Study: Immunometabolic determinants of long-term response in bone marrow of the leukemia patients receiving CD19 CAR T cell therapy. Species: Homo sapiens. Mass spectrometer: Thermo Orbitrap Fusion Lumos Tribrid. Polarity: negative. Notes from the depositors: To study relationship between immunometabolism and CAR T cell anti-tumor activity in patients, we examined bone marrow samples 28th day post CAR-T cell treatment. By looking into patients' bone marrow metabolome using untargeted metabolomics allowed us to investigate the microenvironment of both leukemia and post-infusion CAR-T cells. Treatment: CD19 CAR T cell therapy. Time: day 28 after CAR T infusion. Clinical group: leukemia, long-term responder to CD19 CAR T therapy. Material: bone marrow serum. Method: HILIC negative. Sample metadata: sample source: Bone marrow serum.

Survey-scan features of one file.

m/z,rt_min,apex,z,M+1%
159.9392,6.20,2.2e5,1,10
171.1139,6.20,1.5e5,-,-
457.1721,6.20,8.9e4,-,-
256.8220,6.20,7.6e4,-,-
288.0713,6.21,8.2e5,2,28
327.0723,6.21,3.5e5,-,-
160.9356,6.21,1.5e5,-,-
145.0618,6.21,1.4e5,-,-
543.2981,6.21,8.9e4,-,-
218.0935,6.21,7.1e4,-,-
103.0402,6.22,1.4e6,-,-
146.8667,6.23,4.3e5,-,-
269.0546,6.23,2.7e5,-,-
345.1015,6.23,2.6e5,-,-
260.0630,6.23,2.2e5,-,-
161.9137,6.23,1.2e5,-,-
611.3810,6.23,1.0e5,1,29
94.9251,6.24,1.0e6,-,-
300.0396,6.24,4.8e5,-,-
144.8697,6.24,4.1e5,-,-
131.0714,6.24,2.3e5,-,-
151.0612,6.24,2.3e5,-,-
336.1598,6.24,2.0e5,2,39
96.9221,6.24,1.8e5,-,-
116.0099,6.24,1.8e5,-,-
123.9020,6.24,1.6e5,-,-
118.9269,6.24,1.2e5,-,-
271.0516,6.24,9.6e4,-,-
369.0829,6.24,9.5e4,-,-
152.8837,6.24,8.4e4,-,-
157.0368,6.24,7.5e4,-,-
150.8866,6.24,7.3e4,-,-
187.0379,6.25,7.7e5,1,6
117.9286,6.25,4.5e5,1,7
162.8425,6.25,2.4e5,-,-
311.1688,6.25,1.6e5,-,-
148.8637,6.25,1.4e5,-,-
325.1844,6.25,1.2e5,-,-
110.8990,6.25,1.2e5,-,-
347.1630,6.25,1.2e5,-,-
